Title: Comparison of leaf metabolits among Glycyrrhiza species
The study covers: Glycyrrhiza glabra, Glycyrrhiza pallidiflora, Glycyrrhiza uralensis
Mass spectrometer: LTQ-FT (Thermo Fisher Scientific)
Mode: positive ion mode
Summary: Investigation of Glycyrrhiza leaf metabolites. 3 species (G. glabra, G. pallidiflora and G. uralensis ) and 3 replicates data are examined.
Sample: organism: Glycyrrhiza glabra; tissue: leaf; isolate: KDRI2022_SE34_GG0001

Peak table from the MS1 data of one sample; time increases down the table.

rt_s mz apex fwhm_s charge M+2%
1805 977.292 1.7e5 9 1 15
1806 374.145 3.2e5 14 1 -
1806 379.100 2.0e5 13 1 -
1811 1243.300 3.2e5 20 1 -
1816 1221.318 4.3e5 17 1 24
1816 305.574 2.5e5 10 2 -
1818 611.160 1.2e7 11 1 3
1818 305.580 8.6e5 8 1 -
1818 203.723 1.7e5 10 3 -
1819 305.583 3.3e5 11 2 -
1819 376.038 1.8e5 14 - -
1821 305.576 2.0e5 16 2 -
1825 376.038 1.7e5 6 - -
1825 630.135 1.5e5 12 2 -
1827 633.143 5.4e5 24 1 5
1832 817.242 4.5e5 10 1 10
1835 503.249 2.2e5 11 1 -
1835 543.242 1.9e5 13 1 -
1840 641.172 3.3e5 13 1 4
1841 376.038 1.8e5 21 - -
1845 487.215 4.1e5 12 1 -
1845 482.260 2.2e5 12 1 -
1853 376.038 2.0e5 11 1 -
1859 757.220 1.9e5 15 1 8
1860 774.246 4.2e5 15 1 8
1860 779.202 2.9e5 15 1 6
1867 583.203 5.5e5 11 1 5
1867 376.038 1.9e5 22 - -
1867 605.185 1.8e5 11 1 4
1869 433.113 2.3e5 11 1 -
1869 378.035 1.6e5 80 - -
1872 549.161 2.8e5 10 1 5
1908 410.181 3.4e5 10 1 -
1908 393.155 2.3e5 10 1 -
1909 595.166 2.9e6 13 1 6
1909 595.143 6.0e5 11 1 4
1909 617.148 5.8e5 17 1 6
1909 465.103 4.3e5 11 1 -
1909 1211.307 1.7e5 11 1 20
1916 774.247 1.9e5 13 1 9
1918 581.187 2.4e5 9 1 -
1920 457.241 1.6e5 11 1 -
1925 379.137 3.8e5 13 1 -
1925 374.181 3.2e5 13 1 -
1925 713.302 3.1e5 9 1 5
1925 735.284 1.7e5 9 1 10
1928 572.234 2.7e5 12 1 5
1928 685.199 2.6e5 11 1 6
1929 577.190 2.0e5 13 1 3
1943 617.148 7.7e5 19 1 4
1943 1212.311 2.0e5 16 - -
1943 614.140 1.6e5 18 2 -
1943 617.123 1.5e5 19 1 -
1946 297.577 2.5e5 13 1 -
1948 1189.326 5.6e5 15 1 27
1948 297.581 1.9e5 9 2 -
1948 596.159 1.8e5 9 1 7
1949 595.165 8.8e6 10 1 4
1949 595.143 1.1e6 15 1 5
1949 297.583 5.8e5 7 2 -
1949 1211.308 3.1e5 16 - -
1949 423.165 1.7e5 9 1 -
1951 440.192 3.8e5 13 1 -
1951 596.160 2.0e5 13 1 -
1952 445.147 1.7e5 10 1 -
1955 378.037 1.4e5 7 - -
1959 376.038 2.2e5 53 1 -
1963 685.199 2.9e6 11 1 8
1963 685.167 9.1e5 11 1 5
1963 707.181 5.6e5 11 1 9
1963 342.591 2.3e5 8 - -
1964 685.186 6.3e5 11 1 7
1964 1369.389 2.5e5 10 1 27
1964 342.599 1.5e5 11 - -
1971 625.177 2.2e6 12 1 6
1971 625.150 3.8e5 12 1 5
1971 625.167 3.1e5 12 - -
1973 647.159 3.2e5 14 1 4
1974 551.104 4.5e5 12 1 4
1974 625.190 1.5e5 12 1 87
1978 569.187 2.9e5 9 1 -
1980 440.192 1.5e5 11 1 -
1983 433.113 4.2e5 12 1 -
1985 715.209 3.7e5 12 1 9
1987 949.262 2.9e5 12 1 14
1989 589.192 1.8e5 14 1 -
1989 505.134 1.6e5 12 1 -
1996 503.210 3.2e5 10 1 -
1996 498.255 2.2e5 10 1 -
2000 440.186 1.5e5 11 - -
2004 440.192 2.0e6 17 1 2
2004 423.165 1.9e6 16 1 1
2004 862.351 1.1e6 16 1 10
2004 445.147 8.3e5 19 1 2
2004 585.218 7.2e5 10 1 4
2004 867.307 7.2e5 17 1 13
2004 440.179 4.2e5 19 1 -
2004 683.271 4.2e5 12 1 7
2004 423.153 3.3e5 16 1 2
2004 867.256 2.1e5 17 1 16
2004 261.107 1.5e5 12 - -
2006 845.324 4.9e5 12 1 17
2006 261.112 4.8e5 14 1 -
2006 862.302 3.3e5 16 1 9
2006 862.333 3.1e5 16 1 9
2008 867.290 2.7e5 16 1 12
2012 261.112 2.5e5 5 - -
2012 667.187 1.8e5 9 1 -
2014 841.278 1.6e5 11 1 -
2015 858.304 1.5e5 11 1 13
2022 393.116 4.7e5 14 1 2
2022 388.150 1.5e5 14 1 -
2023 388.160 8.0e5 11 1 2
2023 376.038 1.9e5 12 - -
2027 463.124 2.6e5 11 1 -
2042 376.038 2.6e5 23 - -
2042 378.035 2.1e5 142 1 38
2042 471.090 1.9e5 9 1 -
2044 644.313 6.4e5 9 1 5
2044 449.108 4.1e5 9 1 3
2046 649.269 6.6e5 9 1 4
2046 627.287 4.6e5 9 1 -
2048 376.039 2.0e5 7 - -
2048 366.176 1.6e5 10 1 -
2053 533.129 1.1e6 12 1 3
2053 555.111 1.6e5 10 1 -
2054 479.155 4.4e5 6 1 -
2054 933.267 3.2e5 8 1 11
2055 658.235 2.2e5 8 1 -
2055 753.189 1.8e5 10 1 9
2057 496.182 6.7e5 10 1 3
2057 501.137 3.6e5 10 1 -
2060 771.199 7.2e5 9 1 8
2060 563.140 5.4e5 8 1 3
2070 376.038 2.0e5 15 1 -
2072 601.153 3.5e5 12 1 -
2073 579.171 3.8e6 10 1 5
2073 579.149 6.8e5 10 1 4
2073 771.185 3.9e5 10 1 10
2073 385.589 1.6e5 10 - -
2073 289.580 1.5e5 10 2 -
2075 771.199 2.6e6 10 1 8
2075 771.159 6.1e5 10 1 6
2075 793.182 1.4e5 12 1 -
2078 526.192 3.4e5 10 - -
2078 509.166 2.7e5 10 1 -
2078 655.188 1.5e5 9 - -
2080 801.210 2.2e5 11 1 -
2082 1267.633 4.2e5 9 1 22
2087 1121.577 1.7e5 8 1 21
2090 634.243 2.1e5 8 1 -
2092 655.176 2.8e5 8 1 -
2093 655.188 1.9e6 8 1 6
2093 655.159 3.9e5 8 1 4
2093 677.170 2.1e5 8 1 -
2096 535.109 7.1e5 7 1 -
2096 435.129 1.8e5 9 1 -
2102 509.166 2.1e6 8 1 2
2102 526.192 2.0e6 10 1 3
2102 531.148 7.3e5 10 1 3
2102 1034.352 7.1e5 8 1 19
2102 1039.308 5.1e5 8 1 15
2102 526.173 3.0e5 10 1 -
2102 509.159 2.9e5 8 - -
2102 1017.326 2.7e5 7 1 -
2104 948.409 2.9e5 7 1 13
2105 440.249 2.8e5 9 1 -
2105 445.205 1.6e5 9 - -
2108 1044.481 1.6e5 11 1 16
2111 583.203 9.6e5 8 1 4
2113 548.198 4.0e5 8 1 -
2113 553.153 2.7e5 10 1 -
2116 587.304 3.6e5 12 1 4
2116 582.349 2.0e5 12 1 -
2121 519.114 3.1e5 8 1 -
2121 376.038 2.4e5 43 1 93
2123 459.223 3.3e5 8 - -
2123 610.250 1.6e5 8 1 -
2123 481.205 1.5e5 8 1 -
2130 487.215 1.2e6 9 1 -
2130 482.260 1.2e6 9 1 -
2130 465.233 7.2e5 9 1 -
2130 447.223 2.7e5 5 - -
2130 482.244 2.0e5 9 1 -
2130 376.039 2.0e5 7 - -
2130 487.199 1.7e5 7 - -
2130 482.254 1.6e5 9 1 -
2133 527.247 9.9e5 9 1 3
2133 522.291 9.1e5 9 1 -
2133 527.116 1.9e5 15 1 -
2133 522.273 1.6e5 7 1 -
2135 549.124 9.5e5 8 1 3
2135 549.104 1.6e5 8 1 -
2137 441.173 1.6e5 21 1 -
2138 459.223 1.5e5 9 1 -
2138 640.318 1.5e5 7 1 -
2140 645.273 2.2e5 7 1 -
2147 811.267 2.1e5 8 1 -
2147 828.294 2.0e5 9 1 -
2150 691.186 2.6e5 9 1 -
